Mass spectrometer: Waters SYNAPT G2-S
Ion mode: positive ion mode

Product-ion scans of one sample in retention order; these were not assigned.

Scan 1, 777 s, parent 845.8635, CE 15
[120.081,72]
[654.119,53]
[735.051,52]
[742.400,100]
[792.973,51]
[800.645,54]
[802.939,82]
[804.725,52]
[813.772,51]
[826.711,66]
[830.048,53]
[843.183,60]
[843.495,49]
[844.160,51]

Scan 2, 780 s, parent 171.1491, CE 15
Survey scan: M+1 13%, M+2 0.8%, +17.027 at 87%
[100.077,100]
[101.030,45]
[111.138,34]
[111.922,43]
[113.018,22]
[118.001,23]
[119.941,37]
[121.988,40]
[135.059,28]
[139.112,24]
[146.088,23]
[149.149,35]
[154.818,36]
[159.884,48]

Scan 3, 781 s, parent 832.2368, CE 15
[147.064,15]
[207.033,26]
[221.085,62]
[266.998,59]
[281.049,100]
[341.017,37]
[342.017,16]
[355.066,65]
[355.073,72]
[356.068,44]
[357.065,18]
[400.984,18]
[415.033,15]
[832.243,16]

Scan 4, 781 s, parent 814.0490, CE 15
[120.083,82]
[129.104,100]
[184.075,71]
[227.119,51]
[443.941,50]
[617.612,53]
[717.400,55]
[756.133,71]
[756.335,63]
[770.889,57]
[779.829,52]
[786.919,51]
[792.643,59]
[805.885,71]

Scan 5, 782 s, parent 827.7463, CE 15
[129.102,74]
[243.929,61]
[644.340,75]
[743.646,44]
[763.733,52]
[773.086,64]
[790.122,49]
[798.411,46]
[810.931,42]
[811.861,97]
[823.526,45]
[825.573,46]
[825.980,100]
[827.757,62]

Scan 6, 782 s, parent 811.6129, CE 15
[120.082,52]
[129.103,80]
[258.160,42]
[555.329,62]
[708.997,46]
[736.763,51]
[760.026,60]
[769.388,44]
[773.093,80]
[780.651,100]
[782.257,66]
[784.374,51]
[792.374,45]
[802.921,67]

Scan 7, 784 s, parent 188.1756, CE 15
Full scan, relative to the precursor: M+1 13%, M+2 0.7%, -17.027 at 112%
[100.073,56]
[100.076,100]
[103.092,79]
[107.985,44]
[108.862,95]
[108.996,100]
[125.148,55]
[132.124,66]
[136.104,41]
[138.035,86]
[143.037,47]
[154.069,55]
[164.190,51]
[178.164,42]

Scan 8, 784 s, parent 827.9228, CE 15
[129.102,95]
[186.127,39]
[709.655,46]
[745.369,40]
[745.608,45]
[770.889,36]
[810.245,58]
[817.114,39]
[818.390,42]
[820.987,48]
[821.801,47]
[825.351,47]
[826.398,51]
[827.914,100]

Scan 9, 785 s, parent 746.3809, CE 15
[169.135,38]
[197.167,59]
[288.147,38]
[326.746,44]
[451.204,100]
[517.318,56]
[527.279,53]
[594.022,37]
[597.273,50]
[645.351,37]
[693.339,46]
[726.141,83]
[737.105,57]
[743.495,37]

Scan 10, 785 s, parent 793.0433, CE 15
[120.081,72]
[400.902,71]
[687.612,100]
[704.384,78]
[715.390,71]
[726.155,97]
[754.212,77]
[756.797,67]
[757.345,76]
[760.370,86]
[764.771,65]
[777.443,74]
[789.156,88]
[790.190,92]

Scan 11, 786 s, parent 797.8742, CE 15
[109.048,100]
[431.873,94]
[750.412,24]
[753.800,32]
[763.413,34]
[772.131,37]
[778.499,31]
[781.030,32]
[782.109,28]
[785.773,36]
[791.793,37]
[791.815,31]
[794.790,23]
[796.154,24]

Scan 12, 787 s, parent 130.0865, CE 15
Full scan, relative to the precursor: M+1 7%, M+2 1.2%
[101.962,100]
[103.019,17]
[104.945,28]
[105.076,16]
[107.127,36]
[107.966,40]
[108.967,22]
[109.120,20]
[109.989,16]

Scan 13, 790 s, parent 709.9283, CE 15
[129.102,86]
[138.058,42]
[183.147,53]
[367.116,100]
[426.213,44]
[490.157,44]
[554.351,44]
[574.388,61]
[635.315,58]
[640.631,54]
[643.859,66]
[655.735,70]
[687.313,49]
[704.071,66]

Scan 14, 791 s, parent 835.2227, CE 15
[221.084,51]
[222.085,37]
[223.080,36]
[267.002,29]
[268.000,26]
[281.052,100]
[282.054,29]
[283.047,40]
[341.017,26]
[343.013,36]
[355.065,42]
[355.073,26]
[356.072,40]
[357.067,78]

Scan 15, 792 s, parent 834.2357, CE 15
[130.046,28]
[207.032,29]
[221.084,88]
[222.087,39]
[266.996,31]
[281.048,52]
[282.054,31]
[341.016,33]
[355.069,100]
[356.065,58]
[357.068,65]
[774.686,24]
[824.860,37]
[834.235,35]

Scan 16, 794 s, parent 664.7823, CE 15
[147.092,100]
[148.096,14]
[359.092,16]
[359.101,11]
[440.201,6]
[456.714,12]
[495.266,8]
[496.268,13]
[573.273,7]
[635.763,23]
[636.212,11]
[636.270,16]
[645.809,8]
[655.876,8]

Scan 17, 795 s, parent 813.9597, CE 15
[120.079,60]
[129.103,91]
[227.105,63]
[657.360,63]
[686.581,70]
[694.487,100]
[703.775,91]
[709.078,75]
[769.973,58]
[772.796,59]
[789.238,70]
[792.575,61]
[796.544,74]
[813.957,63]

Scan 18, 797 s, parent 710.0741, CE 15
[129.103,100]
[507.735,50]
[539.987,44]
[630.660,40]
[635.723,51]
[645.673,49]
[647.823,62]
[654.326,79]
[655.536,87]
[655.751,78]
[655.949,83]
[675.169,42]
[678.062,42]
[693.936,42]

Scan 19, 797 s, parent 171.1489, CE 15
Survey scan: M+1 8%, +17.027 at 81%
[100.076,100]
[101.006,15]
[112.069,22]
[116.063,29]
[124.090,20]
[130.064,16]
[139.953,24]
[145.080,21]
[157.066,16]
[171.151,22]

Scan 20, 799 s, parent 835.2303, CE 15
[129.100,24]
[147.066,25]
[221.084,56]
[222.084,29]
[265.022,20]
[266.996,32]
[281.052,100]
[283.046,32]
[342.014,32]
[355.070,72]
[356.068,40]
[357.067,84]
[829.623,21]
[835.218,38]

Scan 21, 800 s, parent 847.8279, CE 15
[130.067,65]
[197.125,75]
[337.210,61]
[656.789,57]
[687.219,57]
[713.827,70]
[721.370,63]
[764.873,80]
[804.396,100]
[807.987,69]
[808.169,59]
[822.955,63]
[823.731,67]
[824.948,70]

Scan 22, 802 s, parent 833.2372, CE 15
[147.066,26]
[207.033,14]
[221.084,56]
[267.000,37]
[281.052,94]
[282.053,18]
[283.046,13]
[341.013,20]
[341.020,17]
[342.019,20]
[355.069,100]
[356.063,20]
[356.072,32]
[357.068,33]

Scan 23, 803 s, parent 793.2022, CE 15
[129.102,12]
[188.071,11]
[652.660,11]
[678.375,10]
[705.966,14]
[706.363,12]
[712.071,9]
[713.031,16]
[771.581,11]
[782.728,10]
[786.039,11]
[789.367,16]
[789.570,12]
[793.193,100]

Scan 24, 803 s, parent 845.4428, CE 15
[129.104,81]
[735.183,100]
[756.208,43]
[761.764,56]
[763.492,50]
[782.918,51]
[803.144,70]
[803.175,63]
[828.085,47]
[828.801,48]
[830.561,44]
[838.426,51]
[842.020,56]
[842.335,47]

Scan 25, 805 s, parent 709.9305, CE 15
[129.102,100]
[162.107,47]
[631.451,61]
[631.724,37]
[633.349,39]
[650.829,42]
[652.537,35]
[655.741,78]
[655.943,38]
[656.135,42]
[656.162,46]
[673.903,37]
[684.510,36]
[707.502,45]

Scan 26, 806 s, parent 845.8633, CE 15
[129.104,100]
[181.989,42]
[197.133,36]
[526.658,35]
[690.880,33]
[764.932,42]
[802.827,82]
[810.299,41]
[814.545,39]
[821.770,38]
[829.456,48]
[832.266,38]
[834.698,42]
[840.738,42]

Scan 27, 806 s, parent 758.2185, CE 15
[147.066,32]
[207.032,21]
[221.086,33]
[266.999,9]
[281.051,100]
[282.051,26]
[326.970,11]
[341.016,40]
[342.018,13]
[355.068,15]
[415.037,19]
[429.083,14]
[503.102,10]
[758.220,13]

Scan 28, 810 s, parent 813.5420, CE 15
[110.072,79]
[129.102,92]
[166.110,48]
[185.127,65]
[691.363,88]
[716.601,55]
[720.584,64]
[733.370,52]
[734.574,62]
[762.117,60]
[785.088,100]
[791.332,54]
[792.440,52]
[793.857,48]

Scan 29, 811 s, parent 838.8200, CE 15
[110.071,50]
[120.081,48]
[129.102,100]
[689.846,51]
[693.859,52]
[705.101,47]
[707.848,59]
[724.521,72]
[789.809,50]
[795.908,67]
[809.789,56]
[820.976,80]
[825.529,62]
[835.442,51]

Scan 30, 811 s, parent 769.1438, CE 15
[110.072,100]
[120.081,63]
[129.103,40]
[642.729,37]
[676.868,44]
[707.298,64]
[714.941,41]
[727.675,60]
[741.479,37]
[743.377,39]
[765.553,42]
[766.691,41]
[767.491,45]
[767.534,68]

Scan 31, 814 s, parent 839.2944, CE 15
[110.072,79]
[120.083,38]
[130.049,41]
[646.503,42]
[685.557,43]
[730.621,41]
[742.410,40]
[752.109,36]
[766.279,100]
[782.192,37]
[829.717,56]
[830.780,39]
[834.064,45]
[836.585,82]

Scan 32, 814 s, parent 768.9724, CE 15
[110.072,77]
[120.080,56]
[448.257,72]
[703.899,73]
[710.519,62]
[713.941,95]
[725.621,69]
[737.593,74]
[739.794,56]
[742.244,100]
[747.275,63]
[759.568,84]
[761.504,91]
[764.553,80]

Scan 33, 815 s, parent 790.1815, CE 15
[110.070,100]
[129.066,48]
[129.102,74]
[129.106,67]
[562.599,63]
[648.860,54]
[693.674,49]
[742.902,51]
[743.313,64]
[745.162,56]
[772.409,57]
[782.400,60]
[787.570,56]
[788.315,91]

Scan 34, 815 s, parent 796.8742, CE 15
[110.070,84]
[143.120,40]
[329.881,42]
[603.588,43]
[609.965,39]
[759.316,41]
[768.058,48]
[768.381,46]
[770.556,54]
[775.344,39]
[780.213,52]
[781.053,100]
[783.098,43]
[786.185,50]

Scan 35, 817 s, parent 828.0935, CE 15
[110.072,44]
[129.103,76]
[133.007,32]
[133.143,33]
[195.231,37]
[229.114,33]
[424.045,36]
[784.623,51]
[808.498,37]
[820.895,37]
[821.887,47]
[822.494,36]
[824.211,39]
[828.087,100]

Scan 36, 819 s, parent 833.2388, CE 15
[129.102,14]
[207.032,18]
[221.080,14]
[221.086,37]
[267.000,31]
[281.049,77]
[282.051,15]
[341.019,22]
[342.021,12]
[343.017,13]
[355.069,100]
[356.069,37]
[357.066,33]
[833.236,13]

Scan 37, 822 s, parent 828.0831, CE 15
[129.102,54]
[155.081,23]
[405.306,39]
[716.992,26]
[738.636,24]
[775.629,25]
[785.400,24]
[803.373,34]
[811.895,23]
[815.790,21]
[817.435,51]
[823.237,22]
[826.479,42]
[828.071,100]

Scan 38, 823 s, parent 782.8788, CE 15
[129.102,71]
[294.305,100]
[383.082,64]
[678.297,61]
[717.340,54]
[717.892,68]
[742.680,48]
[743.587,57]
[747.406,58]
[750.471,54]
[761.833,44]
[764.850,44]
[777.189,68]
[781.168,56]

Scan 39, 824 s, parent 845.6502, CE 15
[104.055,50]
[110.072,100]
[129.101,87]
[651.118,68]
[733.452,48]
[745.552,51]
[778.182,59]
[805.004,83]
[818.067,49]
[823.377,64]
[824.005,49]
[832.429,51]
[833.850,62]
[835.998,84]

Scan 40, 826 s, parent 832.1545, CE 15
[147.066,20]
[221.087,42]
[266.996,20]
[281.051,77]
[282.049,23]
[341.018,35]
[355.069,100]
[356.070,33]
[357.065,21]
[765.317,30]
[822.269,26]
[824.335,22]
[824.742,26]
[830.415,18]

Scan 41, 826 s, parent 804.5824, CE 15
[110.072,91]
[129.102,87]
[130.048,50]
[238.260,38]
[737.275,37]
[745.167,38]
[768.912,48]
[773.145,45]
[777.626,33]
[778.454,100]
[794.630,49]
[795.135,41]
[798.021,44]
[800.550,41]

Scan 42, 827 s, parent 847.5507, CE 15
[110.073,63]
[129.103,100]
[253.101,55]
[736.239,43]
[748.345,47]
[772.400,44]
[783.388,70]
[823.738,54]
[833.144,42]
[834.322,76]
[837.217,97]
[838.229,73]
[838.516,56]
[845.465,43]

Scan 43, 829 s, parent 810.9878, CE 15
[110.071,84]
[129.103,99]
[197.126,42]
[722.851,40]
[741.865,46]
[762.370,100]
[763.122,59]
[774.871,50]
[783.110,48]
[796.876,41]
[803.132,82]
[803.862,62]
[806.064,41]
[806.395,95]

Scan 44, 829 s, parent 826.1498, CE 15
[110.072,77]
[129.101,49]
[136.076,100]
[181.059,44]
[186.091,49]
[734.080,74]
[736.073,54]
[750.495,55]
[767.871,47]
[779.814,47]
[801.240,69]
[807.875,66]
[813.870,53]
[819.886,66]

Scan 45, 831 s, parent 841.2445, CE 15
[110.072,75]
[129.102,100]
[129.105,46]
[763.075,45]
[788.526,42]
[794.385,42]
[808.082,43]
[809.636,69]
[812.005,53]
[828.199,40]
[831.644,51]
[836.396,56]
[836.559,52]
[838.755,65]

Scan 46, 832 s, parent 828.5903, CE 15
[110.071,95]
[129.104,91]
[221.084,42]
[235.118,38]
[281.051,89]
[355.069,100]
[621.016,47]
[720.367,43]
[726.983,39]
[752.358,39]
[800.157,36]
[809.046,36]
[816.450,56]
[822.773,37]

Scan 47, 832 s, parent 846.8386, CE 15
[110.073,100]
[129.104,62]
[238.228,32]
[748.730,45]
[758.417,48]
[764.004,42]
[802.927,36]
[803.431,34]
[804.520,34]
[808.262,43]
[820.653,49]
[832.139,33]
[833.784,36]
[842.125,51]

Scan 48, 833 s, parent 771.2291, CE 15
[110.073,100]
[120.081,43]
[129.099,54]
[129.104,90]
[136.075,49]
[468.733,74]
[664.670,40]
[699.113,39]
[700.153,41]
[712.085,53]
[717.764,54]
[734.361,45]
[764.127,49]
[765.313,90]

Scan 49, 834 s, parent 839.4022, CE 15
[100.949,36]
[110.072,59]
[129.104,100]
[257.034,34]
[757.826,31]
[782.613,47]
[793.542,33]
[800.643,31]
[810.147,47]
[810.745,30]
[828.809,31]
[829.889,31]
[832.405,54]
[836.441,69]

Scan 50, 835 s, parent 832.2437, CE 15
[110.072,20]
[129.103,33]
[147.067,39]
[207.033,35]
[221.086,66]
[266.999,28]
[281.050,92]
[341.019,19]
[355.066,82]
[355.074,100]
[356.070,39]
[357.067,21]
[429.086,19]
[827.234,25]

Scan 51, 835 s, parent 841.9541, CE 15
[110.072,100]
[120.081,58]
[777.116,57]
[784.970,62]
[787.376,51]
[792.993,52]
[799.377,48]
[800.156,54]
[806.009,66]
[813.119,62]
[820.512,53]
[830.835,65]
[832.650,56]
[839.453,70]

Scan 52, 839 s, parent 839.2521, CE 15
[110.072,100]
[129.103,73]
[130.051,43]
[164.978,38]
[794.144,32]
[794.338,72]
[807.740,48]
[822.138,41]
[825.088,30]
[832.639,42]
[834.498,31]
[835.696,46]
[837.182,44]
[837.410,46]

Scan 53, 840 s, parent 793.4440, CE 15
[110.072,100]
[129.065,22]
[129.102,91]
[139.086,25]
[147.074,25]
[173.131,23]
[195.113,23]
[678.809,22]
[689.358,22]
[728.960,27]
[744.898,27]
[747.160,41]
[750.189,27]
[784.597,24]

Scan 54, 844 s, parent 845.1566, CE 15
[110.071,79]
[129.103,58]
[711.780,62]
[803.812,55]
[826.368,60]
[834.685,86]
[836.123,49]
[836.366,100]
[838.441,52]
[839.069,81]
[841.282,61]
[842.155,72]
[842.580,64]
[843.114,99]

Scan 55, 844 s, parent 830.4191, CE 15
[110.072,42]
[207.036,28]
[221.086,56]
[267.000,53]
[281.050,79]
[326.966,26]
[341.015,22]
[355.068,100]
[356.069,33]
[400.982,23]
[654.856,22]
[799.982,23]
[810.173,23]
[828.364,22]

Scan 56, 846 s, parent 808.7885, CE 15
[101.074,58]
[110.071,100]
[117.862,58]
[120.081,70]
[130.845,72]
[741.895,71]
[761.892,57]
[765.825,97]
[770.271,63]
[799.481,82]
[800.072,52]
[803.660,73]
[806.237,65]
[806.914,58]

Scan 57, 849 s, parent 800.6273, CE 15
[110.071,100]
[120.080,55]
[129.103,81]
[136.077,52]
[463.143,53]
[697.324,50]
[699.833,49]
[745.650,66]
[765.211,66]
[789.214,62]
[796.548,50]
[797.992,59]
[799.080,49]
[799.122,58]

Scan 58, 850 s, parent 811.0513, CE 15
[102.067,35]
[110.070,58]
[129.103,100]
[672.222,53]
[694.431,39]
[698.857,40]
[767.174,66]
[772.658,44]
[786.944,37]
[788.201,36]
[794.737,48]
[807.188,41]
[809.257,88]
[809.374,36]

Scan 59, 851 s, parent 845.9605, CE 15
[125.140,52]
[129.105,64]
[765.788,48]
[769.327,43]
[771.407,50]
[799.327,46]
[805.363,60]
[811.680,52]
[812.393,45]
[822.555,69]
[826.784,52]
[831.415,64]
[831.847,73]
[845.955,100]

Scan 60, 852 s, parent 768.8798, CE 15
[110.071,95]
[129.103,100]
[159.091,67]
[673.888,97]
[685.699,74]
[707.194,67]
[714.970,63]
[735.375,62]
[736.358,72]
[737.256,65]
[742.740,62]
[764.854,64]
[765.740,61]
[767.198,88]

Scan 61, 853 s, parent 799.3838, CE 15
[110.071,100]
[129.099,59]
[129.104,90]
[336.182,66]
[652.740,45]
[699.325,45]
[705.777,48]
[708.392,51]
[712.925,44]
[729.802,45]
[770.950,67]
[773.410,45]
[782.900,85]
[788.195,55]

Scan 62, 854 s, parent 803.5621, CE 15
[110.071,85]
[120.082,61]
[129.102,100]
[718.988,68]
[746.555,97]
[751.875,47]
[768.426,49]
[772.987,70]
[778.826,58]
[782.414,50]
[784.823,60]
[787.182,74]
[791.401,45]
[798.239,49]

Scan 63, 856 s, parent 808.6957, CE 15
[110.073,100]
[129.104,67]
[641.115,52]
[716.858,57]
[721.642,44]
[729.352,43]
[730.865,69]
[746.720,54]
[746.827,88]
[754.348,63]
[756.538,53]
[773.039,71]
[783.618,62]
[797.480,75]

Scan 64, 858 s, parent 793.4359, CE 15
[110.071,63]
[129.103,100]
[376.735,69]
[696.841,75]
[744.129,60]
[745.815,65]
[748.749,72]
[773.415,74]
[779.743,83]
[780.736,81]
[789.368,63]
[791.782,84]
[791.852,77]
[791.911,70]

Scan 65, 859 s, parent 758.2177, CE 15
[147.066,34]
[207.032,21]
[221.084,41]
[266.998,19]
[281.051,100]
[282.052,36]
[326.968,25]
[341.016,56]
[342.020,17]
[343.011,11]
[355.071,20]
[415.040,13]
[429.091,11]
[503.105,18]

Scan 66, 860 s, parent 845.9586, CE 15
[110.070,47]
[120.081,50]
[129.103,97]
[160.956,49]
[790.971,62]
[814.035,92]
[820.904,65]
[826.281,43]
[831.643,54]
[834.611,88]
[837.220,76]
[838.792,46]
[844.295,100]
[844.404,46]

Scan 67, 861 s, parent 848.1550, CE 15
[110.071,64]
[120.082,49]
[129.102,51]
[740.864,37]
[760.892,100]
[777.544,47]
[782.419,38]
[815.186,44]
[818.379,44]
[821.322,54]
[836.420,39]
[840.002,66]
[846.437,44]
[848.155,73]

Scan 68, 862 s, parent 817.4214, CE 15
[110.073,48]
[120.081,41]
[129.102,28]
[136.075,43]
[238.193,28]
[488.262,28]
[541.418,25]
[736.897,30]
[749.007,31]
[769.409,43]
[784.799,100]
[787.256,26]
[793.144,45]
[794.936,37]

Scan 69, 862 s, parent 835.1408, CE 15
[110.072,44]
[120.082,52]
[129.102,100]
[221.085,70]
[266.998,59]
[281.053,43]
[355.068,48]
[356.068,38]
[356.076,49]
[357.065,53]
[625.614,36]
[779.375,44]
[802.971,39]
[830.620,53]

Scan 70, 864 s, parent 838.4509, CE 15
[110.073,32]
[129.103,65]
[398.134,31]
[622.825,29]
[743.771,42]
[764.260,29]
[804.402,37]
[804.904,29]
[816.660,100]
[820.557,31]
[832.645,28]
[834.742,44]
[836.047,29]
[836.092,51]

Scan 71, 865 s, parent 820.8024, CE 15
[110.073,74]
[120.081,100]
[129.103,58]
[185.088,57]
[632.320,49]
[746.421,49]
[769.934,57]
[773.937,45]
[776.062,62]
[780.221,56]
[794.793,43]
[803.875,55]
[806.263,46]
[816.322,60]

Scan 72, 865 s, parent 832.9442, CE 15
[110.071,17]
[120.080,18]
[129.103,22]
[207.032,20]
[221.085,76]
[266.997,31]
[281.049,100]
[282.049,16]
[341.017,23]
[355.070,72]
[356.069,20]
[357.071,16]
[820.022,17]
[831.069,24]

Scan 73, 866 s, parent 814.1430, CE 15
[110.069,55]
[120.079,100]
[129.102,90]
[742.519,48]
[764.889,62]
[774.725,55]
[786.533,63]
[791.386,57]
[792.965,57]
[800.210,72]
[810.402,57]
[810.576,48]
[810.625,81]
[812.441,73]

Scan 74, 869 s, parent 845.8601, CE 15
[100.981,43]
[110.073,43]
[117.139,33]
[122.013,56]
[129.102,56]
[129.945,41]
[136.077,35]
[800.814,72]
[803.062,34]
[826.126,37]
[826.357,41]
[829.646,41]
[837.302,34]
[845.862,100]

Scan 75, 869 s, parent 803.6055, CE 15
[110.071,23]
[129.102,67]
[656.025,25]
[716.883,26]
[765.033,43]
[768.785,39]
[777.906,24]
[784.833,25]
[795.387,26]
[796.191,33]
[800.045,26]
[801.793,33]
[802.005,67]
[803.601,100]

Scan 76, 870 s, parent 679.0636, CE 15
[120.081,42]
[129.102,100]
[250.119,43]
[503.756,41]
[613.315,63]
[627.170,85]
[630.812,44]
[643.138,59]
[643.607,46]
[652.335,47]
[655.734,40]
[655.938,51]
[657.932,50]
[679.068,54]

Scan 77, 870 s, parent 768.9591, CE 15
[110.071,66]
[120.082,55]
[129.102,100]
[251.150,46]
[260.105,61]
[654.368,45]
[702.790,45]
[711.618,44]
[712.054,95]
[714.052,44]
[714.163,68]
[714.274,57]
[724.408,46]
[766.841,59]

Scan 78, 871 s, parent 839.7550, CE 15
[129.102,61]
[226.119,52]
[237.136,53]
[315.168,57]
[697.374,67]
[736.111,67]
[749.498,68]
[750.367,65]
[788.631,66]
[803.820,100]
[805.750,78]
[812.284,68]
[817.234,60]
[826.601,53]

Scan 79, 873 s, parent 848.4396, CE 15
[791.401,79]
[800.773,63]
[800.978,60]
[802.932,87]
[822.121,73]
[823.231,100]
[827.934,66]
[832.753,74]
[834.266,66]
[835.005,61]
[840.204,85]
[841.012,68]
[843.302,60]
[844.919,75]

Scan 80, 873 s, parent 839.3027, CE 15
[110.071,50]
[129.103,76]
[197.972,58]
[619.389,47]
[733.479,57]
[768.492,58]
[776.863,49]
[801.170,100]
[815.107,76]
[817.717,46]
[824.433,52]
[833.740,57]
[837.122,47]
[837.702,60]

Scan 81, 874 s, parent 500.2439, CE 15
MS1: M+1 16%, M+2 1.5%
[113.035,29]
[117.103,29]
[129.101,59]
[129.105,31]
[147.067,26]
[226.085,28]
[261.148,28]
[281.053,29]
[347.186,33]
[356.187,27]
[375.220,46]
[478.463,30]
[482.260,27]
[500.241,100]

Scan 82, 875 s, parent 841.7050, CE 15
[110.071,100]
[129.103,68]
[523.452,56]
[534.803,81]
[743.247,63]
[759.623,50]
[786.061,52]
[802.415,51]
[816.084,64]
[819.861,64]
[826.937,57]
[832.626,53]
[835.089,55]
[839.521,53]

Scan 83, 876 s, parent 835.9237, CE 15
[103.067,40]
[197.799,42]
[197.906,37]
[215.259,37]
[228.091,37]
[282.051,35]
[336.171,41]
[771.254,48]
[791.631,37]
[795.134,46]
[799.009,41]
[804.712,49]
[811.652,100]
[832.826,37]

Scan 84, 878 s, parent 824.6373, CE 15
[129.101,78]
[692.720,100]
[706.949,69]
[719.888,71]
[747.912,81]
[782.774,100]
[784.250,83]
[787.796,75]
[807.202,67]
[809.860,62]
[811.298,62]
[813.303,79]
[820.095,78]
[820.994,62]

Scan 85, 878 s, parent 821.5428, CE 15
[101.072,71]
[120.082,100]
[587.836,69]
[734.633,64]
[739.138,55]
[745.125,75]
[763.517,55]
[780.295,83]
[787.382,60]
[788.735,68]
[807.290,70]
[811.418,62]
[813.981,64]
[815.243,58]

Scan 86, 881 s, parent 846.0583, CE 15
[120.081,58]
[129.102,77]
[137.145,52]
[310.059,83]
[754.962,55]
[755.402,50]
[764.495,57]
[803.055,50]
[813.486,78]
[830.372,48]
[830.596,55]
[831.187,67]
[834.860,48]
[846.055,100]

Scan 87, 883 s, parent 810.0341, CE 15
[110.072,57]
[120.082,97]
[136.077,57]
[235.119,74]
[621.175,88]
[664.113,70]
[736.585,59]
[736.672,68]
[777.093,60]
[781.746,100]
[786.049,63]
[789.724,63]
[792.970,59]
[806.180,86]

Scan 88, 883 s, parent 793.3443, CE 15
[129.101,100]
[136.076,54]
[226.082,51]
[584.598,54]
[615.447,43]
[719.095,44]
[735.276,56]
[777.796,46]
[782.231,48]
[785.924,47]
[786.171,49]
[787.446,44]
[788.238,80]
[791.502,92]

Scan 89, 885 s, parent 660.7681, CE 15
[129.102,100]
[213.087,15]
[226.116,25]
[327.076,16]
[344.767,20]
[383.141,16]
[495.264,47]
[607.381,18]
[635.506,21]
[638.520,20]
[647.598,18]
[655.744,26]
[656.150,20]
[656.353,23]

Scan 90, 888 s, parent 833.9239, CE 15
[129.103,49]
[207.028,54]
[221.084,63]
[266.999,48]
[281.050,100]
[282.055,75]
[355.067,86]
[355.076,42]
[356.070,77]
[357.067,63]
[807.426,53]
[828.004,40]
[830.562,38]
[830.713,44]

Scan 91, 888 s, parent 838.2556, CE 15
[110.072,78]
[120.081,77]
[136.076,57]
[656.459,73]
[718.363,64]
[749.804,55]
[764.936,71]
[776.513,62]
[777.780,68]
[780.049,100]
[795.055,76]
[798.090,56]
[804.876,84]
[831.897,55]
